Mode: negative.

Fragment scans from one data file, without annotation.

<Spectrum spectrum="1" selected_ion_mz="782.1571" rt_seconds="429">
<MZ>279.2332</MZ>
<I>100</I>
</Spectrum>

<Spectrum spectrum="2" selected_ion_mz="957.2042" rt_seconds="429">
<MZ>751.1496 771.1552 957.2038</MZ>
<I>11 12 100</I>
</Spectrum>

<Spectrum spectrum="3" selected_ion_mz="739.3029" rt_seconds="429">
<MZ>200.0354 336.1248 670.2326 671.2352</MZ>
<I>8 9 100 10</I>
</Spectrum>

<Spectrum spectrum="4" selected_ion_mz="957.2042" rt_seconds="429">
<MZ>765.1669 766.1702 957.2043</MZ>
<I>100 23 34</I>
</Spectrum>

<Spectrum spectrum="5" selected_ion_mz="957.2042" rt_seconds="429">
<MZ>751.1484 771.1545 957.2038</MZ>
<I>11 12 100</I>
</Spectrum>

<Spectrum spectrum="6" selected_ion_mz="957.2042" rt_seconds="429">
<MZ>771.1555 957.2038</MZ>
<I>11 100</I>
</Spectrum>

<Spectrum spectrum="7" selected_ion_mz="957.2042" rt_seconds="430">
<MZ>751.1475 771.1534 957.2023</MZ>
<I>11 13 100</I>
</Spectrum>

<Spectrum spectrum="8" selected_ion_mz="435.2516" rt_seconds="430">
<MZ>435.2516</MZ>
<I>100</I>
</Spectrum>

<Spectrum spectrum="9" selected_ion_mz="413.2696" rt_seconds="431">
<MZ>413.2696</MZ>
<I>100</I>
</Spectrum>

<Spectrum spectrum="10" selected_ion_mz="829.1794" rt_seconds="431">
<MZ>92.0652 168.0432 202.0788 279.2329 280.2365 281.2483 282.2512 643.1327 663.1356 683.1386 768.5530 769.5580 809.1743 829.1786</MZ>
<I>3 3 11 44 14 49 7 3 3 3 100 36 4 56</I>
</Spectrum>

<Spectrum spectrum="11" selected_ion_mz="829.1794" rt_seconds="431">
<MZ>92.0651 168.0431 202.0788 279.2329 280.2363 281.2483 282.2520 768.5527 769.5570 829.1782</MZ>
<I>3 3 10 46 17 53 8 100 41 15</I>
</Spectrum>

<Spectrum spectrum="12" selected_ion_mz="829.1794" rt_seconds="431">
<MZ>92.0653 202.0788 279.2331 280.2364 281.2485 282.2523 768.5535 769.5579 829.1786</MZ>
<I>3 7 46 15 51 8 100 42 11</I>
</Spectrum>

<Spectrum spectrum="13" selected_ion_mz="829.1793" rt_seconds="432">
<MZ>92.0652 202.0788 279.2331 280.2368 281.2485 282.2521 768.5538 769.5578 829.1785</MZ>
<I>3 9 48 13 55 7 100 39 31</I>
</Spectrum>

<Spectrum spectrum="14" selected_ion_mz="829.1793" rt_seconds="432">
<MZ>829.1793</MZ>
<I>100</I>
</Spectrum>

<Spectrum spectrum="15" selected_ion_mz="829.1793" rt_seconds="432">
<MZ>202.0788 279.2327 280.2362 281.2426 768.5467 769.5504 809.1761 829.1783</MZ>
<I>17 28 24 14 58 13 6 100</I>
</Spectrum>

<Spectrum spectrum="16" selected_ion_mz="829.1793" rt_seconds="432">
<MZ>279.2328 280.2363 281.2419 768.5466 769.5500 829.1783</MZ>
<I>48 43 21 100 23 59</I>
</Spectrum>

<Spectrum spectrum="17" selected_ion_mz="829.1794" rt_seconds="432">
<MZ>279.2330 281.2484 768.5538 769.5577 829.1794</MZ>
<I>39 38 71 29 100</I>
</Spectrum>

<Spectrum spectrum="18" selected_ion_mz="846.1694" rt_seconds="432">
<MZ>846.1694</MZ>
<I>100</I>
</Spectrum>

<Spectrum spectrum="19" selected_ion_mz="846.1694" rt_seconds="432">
<MZ>175.0274 353.1264 422.1970 846.1774</MZ>
<I>30 35 26 100</I>
</Spectrum>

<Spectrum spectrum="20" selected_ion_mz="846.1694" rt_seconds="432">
<MZ>846.1733</MZ>
<I>100</I>
</Spectrum>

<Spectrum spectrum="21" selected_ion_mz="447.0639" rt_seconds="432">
<MZ>447.0639</MZ>
<I>100</I>
</Spectrum>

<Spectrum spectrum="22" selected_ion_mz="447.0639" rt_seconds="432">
<MZ>202.0788 208.9763 225.0077 226.0082 243.0182 447.0637</MZ>
<I>4 2 100 2 4 4</I>
</Spectrum>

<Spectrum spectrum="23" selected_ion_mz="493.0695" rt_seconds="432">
<MZ>493.0695</MZ>
<I>100</I>
</Spectrum>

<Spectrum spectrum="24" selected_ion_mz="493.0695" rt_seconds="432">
<MZ>202.0788 223.0284 225.0076</MZ>
<I>29 35 100</I>
</Spectrum>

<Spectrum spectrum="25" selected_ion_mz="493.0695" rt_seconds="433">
<MZ>202.0788 225.0077 243.0179 447.0637</MZ>
<I>6 100 4 25</I>
</Spectrum>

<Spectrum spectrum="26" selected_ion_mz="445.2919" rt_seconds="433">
<MZ>61.9884 74.0247 338.2702 382.2959</MZ>
<I>100 9 11 70</I>
</Spectrum>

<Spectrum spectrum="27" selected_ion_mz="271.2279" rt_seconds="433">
<MZ>202.0788 225.2226 271.2282</MZ>
<I>4 25 100</I>
</Spectrum>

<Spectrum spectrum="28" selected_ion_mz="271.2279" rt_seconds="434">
<MZ>202.0788 225.2224 271.2280</MZ>
<I>3 25 100</I>
</Spectrum>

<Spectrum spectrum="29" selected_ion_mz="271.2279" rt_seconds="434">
<MZ>225.2225 271.2281</MZ>
<I>26 100</I>
</Spectrum>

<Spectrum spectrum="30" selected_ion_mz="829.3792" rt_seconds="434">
<MZ>175.0271 176.0349 309.1128 364.1181 365.1221 581.2053 582.2086 672.2250 673.2272 691.2402 760.3090</MZ>
<I>38 48 20 36 26 28 62 28 100 41 78</I>
</Spectrum>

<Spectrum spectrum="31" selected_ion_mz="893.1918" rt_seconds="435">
<MZ>893.1917</MZ>
<I>100</I>
</Spectrum>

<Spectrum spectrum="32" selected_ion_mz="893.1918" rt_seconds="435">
<MZ>202.0788 893.1915</MZ>
<I>11 100</I>
</Spectrum>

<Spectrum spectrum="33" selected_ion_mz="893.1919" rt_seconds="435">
<MZ>202.0788 707.1416 873.1875 893.1913</MZ>
<I>9 6 6 100</I>
</Spectrum>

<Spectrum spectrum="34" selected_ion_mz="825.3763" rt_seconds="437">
<MZ>190.0513 202.0788 216.0306 399.0719 456.1479 468.1454 510.1927 511.2004 600.1534 669.2246 687.2353 688.2390 756.3055 757.3082</MZ>
<I>3 11 3 3 5 11 5 16 6 15 100 9 37 4</I>
</Spectrum>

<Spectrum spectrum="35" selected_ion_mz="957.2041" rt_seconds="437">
<MZ>957.2042</MZ>
<I>100</I>
</Spectrum>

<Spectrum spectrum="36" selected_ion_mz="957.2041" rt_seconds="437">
<MZ>202.0788 711.1368 731.1429 751.1495 771.1544 791.1616 937.1975 957.2044</MZ>
<I>6 4 5 5 6 4 5 100</I>
</Spectrum>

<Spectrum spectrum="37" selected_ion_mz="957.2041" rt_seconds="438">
<MZ>957.2045</MZ>
<I>100</I>
</Spectrum>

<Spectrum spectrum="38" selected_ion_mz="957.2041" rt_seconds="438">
<MZ>957.2033</MZ>
<I>100</I>
</Spectrum>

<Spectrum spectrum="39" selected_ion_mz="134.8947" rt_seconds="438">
<MZ>134.8668 134.8949 135.0425</MZ>
<I>9 100 1</I>
</Spectrum>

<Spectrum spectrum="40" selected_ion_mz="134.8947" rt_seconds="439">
<MZ>134.8667 134.8950 135.0424</MZ>
<I>11 100 2</I>
</Spectrum>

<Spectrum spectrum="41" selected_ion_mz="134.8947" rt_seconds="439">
<MZ>134.8660 134.8949 135.0424</MZ>
<I>26 100 5</I>
</Spectrum>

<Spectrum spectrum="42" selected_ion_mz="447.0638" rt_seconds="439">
<MZ>447.0636</MZ>
<I>100</I>
</Spectrum>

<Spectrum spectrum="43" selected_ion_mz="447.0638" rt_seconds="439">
<MZ>225.0077 243.0181</MZ>
<I>100 4</I>
</Spectrum>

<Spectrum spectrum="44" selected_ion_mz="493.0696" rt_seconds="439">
<MZ>493.0696</MZ>
<I>100</I>
</Spectrum>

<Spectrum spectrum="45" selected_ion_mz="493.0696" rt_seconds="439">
<MZ>223.0284 225.0076 447.0639</MZ>
<I>10 100 21</I>
</Spectrum>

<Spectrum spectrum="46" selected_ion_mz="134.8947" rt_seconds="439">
<MZ>134.8680 134.8949 134.9159 134.9219 134.9393</MZ>
<I>3 100 1 1 1</I>
</Spectrum>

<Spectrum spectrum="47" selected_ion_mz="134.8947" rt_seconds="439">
<MZ>134.8671 134.8949 135.0426</MZ>
<I>7 100 1</I>
</Spectrum>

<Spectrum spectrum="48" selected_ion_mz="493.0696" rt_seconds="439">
<MZ>202.0788 225.0078 447.0642</MZ>
<I>19 100 38</I>
</Spectrum>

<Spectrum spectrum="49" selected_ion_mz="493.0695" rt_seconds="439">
<MZ>202.0788 225.0076 447.0638</MZ>
<I>21 100 32</I>
</Spectrum>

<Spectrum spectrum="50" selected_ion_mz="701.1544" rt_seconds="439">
<MZ>701.1546</MZ>
<I>100</I>
</Spectrum>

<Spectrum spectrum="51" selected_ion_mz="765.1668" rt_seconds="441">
<MZ>765.1667</MZ>
<I>100</I>
</Spectrum>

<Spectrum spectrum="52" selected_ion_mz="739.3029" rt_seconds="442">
<MZ>263.0589 318.1139 397.1317 439.1425 494.1976 670.2327 739.3038</MZ>
<I>12 39 12 12 100 18 29</I>
</Spectrum>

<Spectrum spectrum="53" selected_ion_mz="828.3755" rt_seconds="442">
<MZ>175.0271 175.0764 176.0353 202.0788 216.0302 293.1180 352.1186 513.1955 514.2014 583.2708 690.2371 759.3055 760.3099 828.3770</MZ>
<I>81 15 72 17 12 11 68 11 13 38 51 100 10 31</I>
</Spectrum>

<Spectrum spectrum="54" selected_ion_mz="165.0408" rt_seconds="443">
<MZ>161.0455 165.0408</MZ>
<I>100 24</I>
</Spectrum>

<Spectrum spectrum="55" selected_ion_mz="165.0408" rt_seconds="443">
<MZ>149.0096 165.0409</MZ>
<I>82 100</I>
</Spectrum>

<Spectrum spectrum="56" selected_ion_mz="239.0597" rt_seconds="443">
<MZ>239.0597</MZ>
<I>100</I>
</Spectrum>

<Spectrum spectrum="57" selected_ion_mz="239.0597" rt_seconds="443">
<MZ>91.0220 202.0788 223.0284 224.0284 239.0594</MZ>
<I>4 5 100 4 12</I>
</Spectrum>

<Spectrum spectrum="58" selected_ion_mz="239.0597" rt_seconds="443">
<MZ>91.0221 202.0788 223.0284 224.0284 239.0595</MZ>
<I>4 7 100 4 10</I>
</Spectrum>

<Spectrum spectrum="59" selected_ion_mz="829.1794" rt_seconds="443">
<MZ>92.0653 168.0427 202.0788 224.0702 279.2329 280.2361 281.2484 282.2516 768.5535 769.5574 829.1732</MZ>
<I>3 2 10 2 45 13 54 8 100 40 4</I>
</Spectrum>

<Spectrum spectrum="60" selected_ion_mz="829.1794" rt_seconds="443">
<MZ>92.0652 168.0428 202.0788 224.0697 279.2329 280.2362 281.2484 282.2519 768.5532 769.5573 829.1771</MZ>
<I>3 3 9 2 44 13 52 8 100 38 14</I>
</Spectrum>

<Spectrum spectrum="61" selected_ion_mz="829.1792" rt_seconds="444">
<MZ>829.1793</MZ>
<I>100</I>
</Spectrum>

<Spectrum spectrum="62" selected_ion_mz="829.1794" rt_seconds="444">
<MZ>279.2331 281.2486 768.5540 769.5579 829.1824</MZ>
<I>34 37 64 28 100</I>
</Spectrum>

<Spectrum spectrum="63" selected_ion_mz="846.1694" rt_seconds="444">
<MZ>846.1696</MZ>
<I>100</I>
</Spectrum>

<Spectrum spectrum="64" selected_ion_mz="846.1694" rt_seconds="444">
<MZ>846.1735</MZ>
<I>100</I>
</Spectrum>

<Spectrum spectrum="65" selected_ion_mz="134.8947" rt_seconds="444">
<MZ>134.8947</MZ>
<I>100</I>
</Spectrum>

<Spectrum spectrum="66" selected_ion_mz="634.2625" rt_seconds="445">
<MZ>633.2658 634.2626</MZ>
<I>24 100</I>
</Spectrum>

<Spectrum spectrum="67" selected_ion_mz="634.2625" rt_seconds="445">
<MZ>202.0788 478.1467 490.1438 517.1712 518.1780 530.1785 532.1943 533.2018 545.2037 573.2318 588.2569 589.2597 590.2723 634.2623</MZ>
<I>9 3 2 3 5 6 14 18 3 3 100 9 3 17</I>
</Spectrum>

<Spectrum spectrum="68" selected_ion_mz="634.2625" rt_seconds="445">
<MZ>202.0788 478.1453 490.1431 517.1722 518.1774 530.1774 532.1942 533.2018 545.2018 573.2317 588.2571 589.2601 590.2734 634.2623</MZ>
<I>9 3 2 3 5 6 13 20 3 3 100 9 3 17</I>
</Spectrum>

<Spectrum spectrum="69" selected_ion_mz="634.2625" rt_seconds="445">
<MZ>202.0788 530.1786 532.1943 533.2015 588.2570 589.2593 634.2625</MZ>
<I>8 7 15 19 100 10 17</I>
</Spectrum>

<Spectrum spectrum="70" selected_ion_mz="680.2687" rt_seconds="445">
<MZ>679.2692 680.2684</MZ>
<I>39 100</I>
</Spectrum>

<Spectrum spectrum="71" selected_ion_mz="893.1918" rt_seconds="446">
<MZ>893.1918</MZ>
<I>100</I>
</Spectrum>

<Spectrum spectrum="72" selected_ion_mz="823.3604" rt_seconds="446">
<MZ>202.0788 657.2596 685.2189 710.2993 711.2888 754.2899 755.2924</MZ>
<I>10 9 12 17 9 100 13</I>
</Spectrum>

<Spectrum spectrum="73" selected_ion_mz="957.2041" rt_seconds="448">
<MZ>957.2043</MZ>
<I>100</I>
</Spectrum>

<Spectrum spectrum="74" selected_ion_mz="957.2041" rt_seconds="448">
<MZ>202.0788 957.2040</MZ>
<I>10 100</I>
</Spectrum>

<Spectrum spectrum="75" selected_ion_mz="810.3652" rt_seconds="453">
<MZ>175.0762 202.0788 320.0563 355.0842 377.1628 383.0794 403.1786 452.1501 496.1399 654.2133 672.2241 673.2266 724.2905 741.2952</MZ>
<I>12 7 9 7 37 7 17 15 18 20 100 9 9 9</I>
</Spectrum>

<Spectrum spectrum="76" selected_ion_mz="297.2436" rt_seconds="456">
<MZ>297.2436</MZ>
<I>100</I>
</Spectrum>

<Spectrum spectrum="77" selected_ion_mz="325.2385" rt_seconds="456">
<MZ>325.2386</MZ>
<I>100</I>
</Spectrum>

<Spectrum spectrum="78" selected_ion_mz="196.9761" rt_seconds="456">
<MZ>188.9864 192.9812 196.9761</MZ>
<I>4 5 100</I>
</Spectrum>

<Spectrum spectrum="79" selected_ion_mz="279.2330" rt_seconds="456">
<MZ>279.2330</MZ>
<I>100</I>
</Spectrum>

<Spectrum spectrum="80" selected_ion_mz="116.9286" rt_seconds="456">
<MZ>73.0295 99.9258 116.9288</MZ>
<I>10 3 100</I>
</Spectrum>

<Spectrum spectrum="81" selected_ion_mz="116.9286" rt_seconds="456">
<MZ>73.0295 99.9258 116.9288</MZ>
<I>10 3 100</I>
</Spectrum>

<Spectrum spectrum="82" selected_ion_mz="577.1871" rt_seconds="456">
<MZ>577.1871</MZ>
<I>100</I>
</Spectrum>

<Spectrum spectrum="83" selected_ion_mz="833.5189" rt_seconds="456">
<MZ>833.5189</MZ>
<I>100</I>
</Spectrum>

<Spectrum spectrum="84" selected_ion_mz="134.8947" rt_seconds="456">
<MZ>134.8680 134.8949 134.9159 134.9220 135.0428</MZ>
<I>3 100 1 1 1</I>
</Spectrum>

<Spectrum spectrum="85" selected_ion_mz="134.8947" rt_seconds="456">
<MZ>134.8671 134.8949 135.0425</MZ>
<I>7 100 2</I>
</Spectrum>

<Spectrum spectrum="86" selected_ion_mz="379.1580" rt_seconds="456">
<MZ>99.9259 100.9337 115.9208 116.9287 202.0788 375.1265 379.1585</MZ>
<I>17 3 7 22 1 1 100</I>
</Spectrum>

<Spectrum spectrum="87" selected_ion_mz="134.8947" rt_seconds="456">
<MZ>134.8677 134.8949 134.9158 134.9219 134.9388</MZ>
<I>4 100 1 1 1</I>
</Spectrum>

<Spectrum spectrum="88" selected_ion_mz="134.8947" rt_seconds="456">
<MZ>134.8670 134.8949 135.0426</MZ>
<I>7 100 1</I>
</Spectrum>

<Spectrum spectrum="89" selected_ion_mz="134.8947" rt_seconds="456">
<MZ>134.8669 134.8948 135.0424</MZ>
<I>8 100 2</I>
</Spectrum>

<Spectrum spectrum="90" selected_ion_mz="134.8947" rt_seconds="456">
<MZ>134.8664 134.8948 135.0424</MZ>
<I>11 100 3</I>
</Spectrum>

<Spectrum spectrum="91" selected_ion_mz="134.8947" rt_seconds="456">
<MZ>134.8661 134.8948 135.0424</MZ>
<I>19 100 3</I>
</Spectrum>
